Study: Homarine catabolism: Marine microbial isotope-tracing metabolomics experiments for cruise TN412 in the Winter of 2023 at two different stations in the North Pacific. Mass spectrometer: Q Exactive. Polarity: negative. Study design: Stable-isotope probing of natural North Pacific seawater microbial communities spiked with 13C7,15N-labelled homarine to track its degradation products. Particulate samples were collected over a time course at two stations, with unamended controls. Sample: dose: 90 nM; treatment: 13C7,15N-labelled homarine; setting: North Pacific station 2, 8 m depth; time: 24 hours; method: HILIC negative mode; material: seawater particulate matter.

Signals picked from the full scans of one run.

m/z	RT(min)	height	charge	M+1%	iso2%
696.777	1.80	5.3e4	-	-	-
214.968	1.81	2.3e5	-	-	-
74.993	1.83	8.8e4	-	-	-
119.048	1.83	5.9e4	-	-	-
178.073	1.83	5.1e4	-	-	-
61.017	1.84	4.6e5	-	-	-
76.987	1.84	3.9e5	-	-	-
104.024	1.84	1.8e5	-	-	-
137.046	1.84	1.3e5	-	-	-
189.089	1.84	8.5e4	-	-	-
187.073	1.84	8.3e4	-	-	-
122.054	1.84	7.2e4	-	-	-
83.043	1.84	7.1e4	-	-	-
154.061	1.84	6.9e4	-	-	-
165.019	1.84	6.7e4	-	-	-
164.057	1.84	6.4e4	-	-	-
61.004	1.84	5.8e4	-	-	-
152.082	1.84	5.1e4	-	-	-
71.013	1.84	4.9e4	-	-	-
140.977	1.89	5.1e5	-	-	-
336.889	1.89	8.1e4	-	-	-
237.089	1.90	9.2e4	-	-	-
336.328	1.90	8.4e4	-	-	-
146.046	1.90	7.6e4	-	-	-
61.010	1.90	5.2e4	-	-	-
183.067	1.92	1.3e5	-	-	-
176.057	1.92	9.4e4	-	-	-
211.073	1.92	9.0e4	-	-	-
230.105	1.92	8.0e4	-	-	-
147.056	1.92	6.1e4	-	-	-
224.094	1.92	5.3e4	-	-	-
172.070	1.92	5.3e4	-	-	-
129.091	1.93	2.9e5	-	-	-
197.082	1.93	7.9e4	-	-	-
218.105	1.93	6.2e4	-	-	-
61.036	1.95	9.0e4	-	-	-
135.044	1.95	7.8e4	-	-	-
109.941	1.95	5.5e4	-	-	-
179.057	1.95	4.8e4	-	-	-
171.102	1.96	2.7e5	-	-	-
207.012	1.96	2.2e5	-	-	-
214.081	1.96	1.1e5	-	-	-
242.176	1.96	1.1e5	-	-	-
293.176	1.96	5.4e4	-	-	-
312.012	1.98	1.0e5	-	-	-
145.086	1.98	8.9e4	-	-	-
124.971	1.98	6.3e4	-	-	-
251.105	1.98	5.0e4	-	-	-
112.985	1.99	9.9e4	-	-	-
507.836	2.01	6.2e4	-	-	-
377.983	2.02	7.6e4	-	-	-
356.885	2.02	5.9e4	-	-	-
239.140	2.02	5.3e4	-	-	-
64.018	2.04	6.2e4	-	-	-
135.970	2.04	5.3e4	-	-	-
157.011	2.04	4.7e4	-	-	-
227.093	2.05	9.2e4	-	-	-
146.965	2.05	5.4e4	-	-	-
184.007	2.05	5.0e4	-	-	-
590.815	2.07	4.7e4	-	-	-
224.985	2.08	1.0e5	-	-	-
168.049	2.08	7.5e4	-	-	-
495.836	2.08	6.0e4	-	-	-
199.007	2.10	6.7e4	-	-	-
417.976	2.10	4.6e4	-	-	-
300.182	2.11	1.1e5	-	-	-
87.019	2.11	4.9e4	-	-	-
61.002	2.13	2.3e5	-	-	-
121.059	2.13	8.1e4	-	-	-
176.093	2.13	6.2e4	-	-	-
132.019	2.13	5.2e4	-	-	-
193.108	2.14	1.1e5	-	-	-
105.055	2.14	8.8e4	-	-	-
199.062	2.14	5.4e4	-	-	-
199.170	2.14	4.9e4	-	-	-
149.060	2.16	4.0e5	1	11	-
76.987	2.16	3.8e5	-	-	-
138.019	2.16	1.3e5	-	-	-
137.023	2.16	1.0e5	-	-	-
129.055	2.16	8.0e4	-	-	-
193.073	2.16	5.9e4	-	-	-
172.070	2.16	4.8e4	-	-	-
61.001	2.17	4.5e5	-	-	-
85.003	2.17	5.1e4	-	-	-
283.119	2.19	6.4e4	-	-	-
167.960	2.19	6.0e4	-	-	-
171.960	2.19	4.6e4	-	-	-
171.011	2.20	2.3e5	-	-	-
68.024	2.20	5.8e4	-	-	-
74.990	2.22	2.2e5	-	-	-
121.029	2.22	9.9e4	-	-	-
92.021	2.22	9.7e4	-	-	-
93.018	2.22	7.8e4	-	-	-
151.039	2.22	6.9e4	-	-	-
93.000	2.22	6.4e4	-	-	-
158.055	2.22	5.4e4	-	-	-
305.125	2.23	7.6e4	-	-	-
131.043	2.25	6.7e4	-	-	-
243.100	2.25	6.3e4	-	-	-
83.043	2.25	4.6e4	-	-	-
